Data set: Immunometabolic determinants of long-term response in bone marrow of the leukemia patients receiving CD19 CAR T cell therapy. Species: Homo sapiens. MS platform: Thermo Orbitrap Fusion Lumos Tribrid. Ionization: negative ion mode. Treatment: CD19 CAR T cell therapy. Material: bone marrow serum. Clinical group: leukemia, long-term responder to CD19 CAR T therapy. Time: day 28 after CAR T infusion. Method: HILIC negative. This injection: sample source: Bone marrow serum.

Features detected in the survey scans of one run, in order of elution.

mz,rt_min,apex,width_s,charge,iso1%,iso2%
245.0892,9.05,1.5e5,2,-,-,-
194.0386,9.05,1.4e5,4,-,-,-
229.0119,9.05,1.2e5,3,-,-,-
217.0829,9.06,3.2e5,5,1,8,-
355.0882,9.06,8.3e4,5,-,-,-
134.0176,9.06,8.3e4,8,-,-,-
348.0010,9.09,2.9e5,2,-,-,-
268.1279,9.09,2.1e5,4,-,-,-
247.0936,9.09,2.0e5,3,-,-,-
258.0384,9.09,1.9e5,2,-,-,-
351.0570,9.10,9.7e5,2,1,13,-
341.9998,9.10,8.5e5,5,1,10,11
544.2039,9.10,4.0e5,2,2,58,-
373.0390,9.10,1.3e5,2,-,-,-
300.0051,9.11,3.0e5,5,1,10,-
96.9762,9.11,2.5e5,11,-,-,-
463.9544,9.11,1.0e5,5,-,-,-
229.0830,9.12,4.1e5,2,-,-,-
461.9651,9.12,1.5e5,5,1,17,-
172.1091,9.13,7.8e5,4,1,7,-
254.1123,9.13,1.4e5,4,-,-,-
386.0335,9.13,1.0e5,2,-,-,-
225.0493,9.14,3.5e5,3,-,-,-
303.0835,9.14,1.1e5,3,-,-,-
285.0729,9.14,1.0e5,2,-,-,-
245.9837,9.14,8.0e4,13,-,-,-
203.0673,9.15,1.1e6,2,1,8,-
185.0568,9.15,7.6e5,2,1,8,3
279.0655,9.15,1.2e5,3,-,-,-
173.1295,9.15,7.3e4,6,-,-,-
155.0017,9.16,4.3e5,19,-,-,-
241.1170,9.16,2.9e5,5,1,10,-
179.0381,9.16,1.9e5,13,-,-,-
334.1258,9.16,8.7e4,2,-,-,-
171.0412,9.17,2.3e5,3,-,-,-
329.0121,9.17,1.3e5,3,-,-,-
211.0336,9.17,8.5e4,3,-,-,-
271.0571,9.17,7.7e4,2,-,-,-
296.0864,9.18,7.0e5,3,-,-,-
145.0618,9.18,1.9e5,3,-,-,-
